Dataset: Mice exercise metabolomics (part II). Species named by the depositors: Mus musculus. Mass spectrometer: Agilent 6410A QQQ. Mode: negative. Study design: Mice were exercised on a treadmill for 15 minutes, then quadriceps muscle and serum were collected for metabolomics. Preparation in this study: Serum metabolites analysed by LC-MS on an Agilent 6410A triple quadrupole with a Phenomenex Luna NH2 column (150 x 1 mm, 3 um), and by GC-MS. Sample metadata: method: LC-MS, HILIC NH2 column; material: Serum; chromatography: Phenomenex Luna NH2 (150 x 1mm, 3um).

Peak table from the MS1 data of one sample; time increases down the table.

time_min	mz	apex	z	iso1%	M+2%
4.56	293.178	7.0e2	-	-	-
4.57	344.987	7.5e2	-	-	-
4.57	235.001	7.3e2	-	-	-
4.59	126.907	9.0e2	-	-	-
4.59	253.217	7.4e2	-	-	-
4.61	174.956	1.1e3	-	-	-
4.61	257.054	9.8e2	-	-	-
4.66	192.072	8.6e2	-	-	-
4.66	275.107	8.2e2	-	-	-
4.66	253.022	8.1e2	-	-	-
4.66	198.958	7.4e2	-	-	-
4.67	186.976	9.0e2	-	-	-
4.67	1041.041	8.6e2	-	-	-
4.67	254.961	8.1e2	-	-	-
4.69	171.106	7.9e2	-	-	-
4.69	198.963	7.2e2	-	-	-
4.71	194.989	8.9e2	-	-	-
4.72	280.987	1.2e3	-	-	-
4.72	430.976	1.0e3	-	-	-
4.72	168.837	7.3e2	-	-	-
4.74	134.897	1.1e3	-	-	-
4.74	284.271	1.0e3	-	-	-
4.74	219.846	6.9e2	-	-	-
4.77	287.104	7.3e2	-	-	-
4.79	330.979	1.3e3	-	-	-
4.79	265.150	1.1e3	-	-	-
4.81	257.054	1.0e3	-	-	-
4.81	594.963	9.9e2	-	-	-
4.81	380.975	7.6e2	-	-	-
4.84	1031.979	1.2e3	-	-	-
4.84	197.809	1.1e3	-	-	-
4.84	126.906	9.0e2	-	-	-
4.84	195.813	8.6e2	-	-	-
4.86	235.002	9.1e2	-	-	-
4.87	199.172	1.3e3	-	-	-
4.87	265.032	1.1e3	-	-	-
4.87	329.094	7.9e2	-	-	-
4.87	253.219	7.8e2	-	-	-
4.89	261.135	1.2e3	-	-	-
4.89	224.167	7.8e2	-	-	-
